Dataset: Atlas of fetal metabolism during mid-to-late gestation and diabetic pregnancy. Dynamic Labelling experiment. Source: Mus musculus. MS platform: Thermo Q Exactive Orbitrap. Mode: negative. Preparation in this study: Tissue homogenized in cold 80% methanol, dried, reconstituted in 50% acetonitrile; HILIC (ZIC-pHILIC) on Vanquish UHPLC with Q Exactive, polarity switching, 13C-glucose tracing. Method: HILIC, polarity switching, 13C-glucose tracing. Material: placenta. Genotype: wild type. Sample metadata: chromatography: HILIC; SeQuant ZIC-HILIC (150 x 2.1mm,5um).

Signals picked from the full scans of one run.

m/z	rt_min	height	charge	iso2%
180.032	10.48	2.1e4	-	-
356.989	10.48	1.9e4	-	-
192.910	10.48	1.9e4	-	-
116.982	10.48	1.7e4	-	-
120.936	10.48	1.6e4	-	-
306.066	10.54	2.3e5	-	-
753.076	10.54	2.0e5	1	-
272.088	10.54	2.0e5	-	-
667.063	10.54	1.7e5	1	53
304.060	10.54	1.3e5	-	-
402.994	10.54	1.1e5	-	-
300.039	10.54	1.1e5	-	-
822.231	10.54	9.2e4	-	-
338.047	10.54	9.2e4	-	-
70.348	10.54	8.6e4	-	-
775.060	10.54	6.7e4	1	-
275.088	10.54	6.0e4	-	-
288.958	10.54	3.7e4	-	-
297.243	10.54	2.0e4	-	-
155.106	10.54	1.8e4	-	-
140.985	10.54	1.4e4	-	-
264.160	10.54	1.4e4	-	-
125.059	10.54	1.2e4	-	-
677.089	10.59	1.5e5	1	-
649.099	10.59	1.4e5	1	-
504.942	10.59	1.3e5	-	-
291.083	10.59	1.1e5	-	-
306.076	10.59	1.0e5	-	-
297.082	10.59	7.2e4	-	-
243.061	10.59	6.4e4	-	-
246.061	10.59	6.0e4	-	-
671.081	10.59	5.8e4	-	-
196.027	10.59	4.7e4	-	-
693.064	10.59	3.5e4	-	-
315.040	10.59	2.2e4	-	-
366.936	10.59	2.2e4	-	-
70.347	10.59	2.2e4	-	-
476.070	10.59	2.1e4	-	-
203.055	10.59	2.0e4	-	-
108.020	10.59	1.7e4	-	-
125.899	10.59	1.6e4	-	-
133.990	10.59	1.5e4	-	-
215.066	10.59	1.4e4	-	-
136.039	10.59	1.3e4	-	-
122.031	10.59	1.3e4	-	-
275.017	10.65	1.2e5	-	-
132.029	10.65	1.1e5	-	-
113.034	10.65	6.7e4	-	-
128.070	10.65	4.6e4	-	-
187.144	10.65	4.0e4	-	-
526.923	10.65	3.3e4	-	-
278.920	10.65	2.3e4	-	-
314.965	10.65	1.9e4	-	-
352.020	10.65	1.8e4	-	-
123.007	10.65	1.1e4	-	-
234.913	10.70	2.2e5	-	-
395.087	10.70	1.4e5	-	-
463.998	10.70	1.4e5	-	-
252.924	10.70	1.3e5	-	-
312.891	10.70	8.3e4	-	-
166.017	10.70	6.9e4	-	-
485.979	10.70	6.3e4	-	-
507.962	10.70	2.2e4	-	-
357.997	10.76	2.0e5	-	-
308.057	10.76	8.7e4	-	-
625.184	10.76	5.7e4	-	-
293.044	10.76	4.9e4	-	-
189.123	10.76	3.4e4	-	-
198.917	10.76	2.0e4	-	-
300.902	10.76	1.7e4	-	-
166.060	10.76	1.5e4	-	-
298.876	10.76	1.1e4	-	-
290.967	10.82	1.1e5	-	-
662.120	10.82	5.4e4	-	-
158.943	10.82	3.9e4	-	-
125.899	10.82	1.9e4	-	-
402.010	10.82	1.7e4	-	-
211.000	10.82	1.5e4	-	-
177.091	10.82	1.5e4	-	-
150.001	10.82	1.1e4	-	-
481.976	10.87	2.4e5	-	-
293.996	10.87	2.3e5	-	-
147.029	10.87	2.0e5	-	-
405.027	10.87	1.8e5	-	-
130.997	10.87	1.2e5	-	-
371.973	10.87	1.0e5	-	-
332.960	10.87	8.9e4	-	-
217.015	10.87	8.2e4	-	-
310.978	10.87	7.4e4	-	-
424.088	10.87	6.7e4	-	-
503.958	10.87	6.0e4	-	-
274.975	10.87	6.0e4	-	-
230.985	10.87	5.3e4	-	-
169.010	10.87	5.2e4	-	-
250.957	10.87	4.8e4	-	-
394.951	10.87	3.5e4	-	-
340.947	10.87	3.4e4	-	-
354.941	10.87	3.2e4	-	-
228.975	10.87	3.2e4	-	-
310.965	10.87	3.0e4	-	-
103.039	10.87	2.0e4	-	-
376.923	10.87	1.9e4	-	-
189.040	10.87	1.9e4	-	-
261.067	10.87	1.5e4	-	-
322.884	10.87	1.4e4	-	-
208.097	10.87	1.4e4	-	-
191.007	10.93	8.0e4	-	-
191.033	10.93	5.5e4	-	-
111.011	10.93	4.1e4	-	-
111.004	10.93	3.7e4	-	-
450.947	10.93	3.4e4	-	-
191.038	10.93	1.9e4	-	-
224.082	10.93	1.4e4	-	-
141.054	10.93	1.4e4	-	-
304.900	10.93	1.2e4	-	-
89.041	10.93	1.2e4	-	-
144.065	10.93	1.1e4	-	-
527.969	10.93	9.8e3	-	-
175.024	10.98	2.2e5	-	-
366.025	10.98	1.7e5	-	-
648.032	10.98	1.2e5	-	-
301.530	10.98	1.1e5	-	-
157.013	10.98	1.1e5	-	-
131.081	10.98	8.4e4	-	-
773.196	10.98	7.7e4	-	-
670.014	10.98	3.5e4	-	-
190.989	10.98	2.0e4	-	-
132.866	10.98	1.6e4	-	-
408.890	10.98	1.5e4	-	-
200.899	10.98	1.2e4	-	-
205.034	11.03	1.3e5	-	-
358.053	11.03	8.1e4	-	-
166.956	11.03	1.4e4	-	-
217.988	11.03	1.3e4	-	-
357.883	11.03	1.2e4	-	-
360.970	11.09	2.1e5	1	-
224.915	11.09	7.0e4	-	-
252.923	11.09	6.4e4	-	-
196.928	11.09	4.5e4	-	-
260.892	11.09	4.0e4	-	-
238.909	11.09	3.7e4	-	-
264.951	11.09	3.4e4	-	-
398.954	11.09	2.9e4	-	-
220.899	11.09	2.8e4	-	-
187.119	11.09	2.3e4	-	-
480.929	11.09	2.2e4	-	-
438.947	11.09	2.0e4	-	-
382.952	11.09	1.8e4	-	-
347.987	11.09	1.7e4	-	-
161.092	11.09	1.7e4	-	-
114.935	11.09	1.5e4	-	-
438.845	11.09	1.5e4	-	-
246.057	11.09	1.4e4	-	-
382.850	11.09	1.3e4	-	-
286.933	11.09	1.2e4	-	-
294.903	11.14	3.0e4	-	-
156.102	11.14	1.4e4	-	-
398.872	11.14	1.4e4	-	-
214.938	11.14	1.4e4	-	-
491.990	11.14	1.3e4	-	-
178.917	11.14	1.1e4	-	-
312.913	11.14	1.0e4	-	-
175.945	11.14	1.0e4	-	-
208.934	11.20	1.0e5	-	-
286.911	11.20	4.8e4	-	-
210.931	11.20	4.1e4	-	-
264.908	11.20	2.3e4	-	-
240.889	11.20	1.8e4	-	-
149.059	11.20	1.2e4	-	-
286.067	11.25	1.6e5	-	-
154.997	11.25	8.6e4	-	-
445.556	11.25	3.6e4	-	-
892.119	11.25	3.5e4	-	-
333.078	11.25	3.0e4	-	-
360.868	11.25	2.6e4	-	-
279.072	11.25	2.3e4	-	-
167.943	11.25	2.1e4	-	-
199.105	11.25	1.9e4	-	-
277.931	11.25	1.1e4	-	-
138.986	11.25	9.3e3	-	-
462.066	11.31	1.1e5	-	-
257.924	11.31	4.4e4	-	-
368.998	11.31	3.1e4	-	-
305.044	11.31	2.3e4	-	-
390.980	11.31	1.6e4	-	-
440.871	11.31	1.1e4	-	-
108.044	11.31	1.0e4	-	-
280.882	11.31	8.6e3	-	-
740.186	11.36	1.2e5	-	-
304.060	11.36	1.0e5	-	-
153.066	11.36	4.5e4	-	-
307.994	11.36	3.5e4	-	-
615.090	11.36	3.3e4	-	-
198.935	11.36	2.7e4	-	-
116.982	11.36	2.4e4	-	-
258.903	11.36	2.4e4	-	-
436.826	11.36	1.7e4	-	-
184.937	11.36	1.3e4	-	-
295.965	11.36	1.2e4	-	-
96.987	11.36	1.1e4	-	-
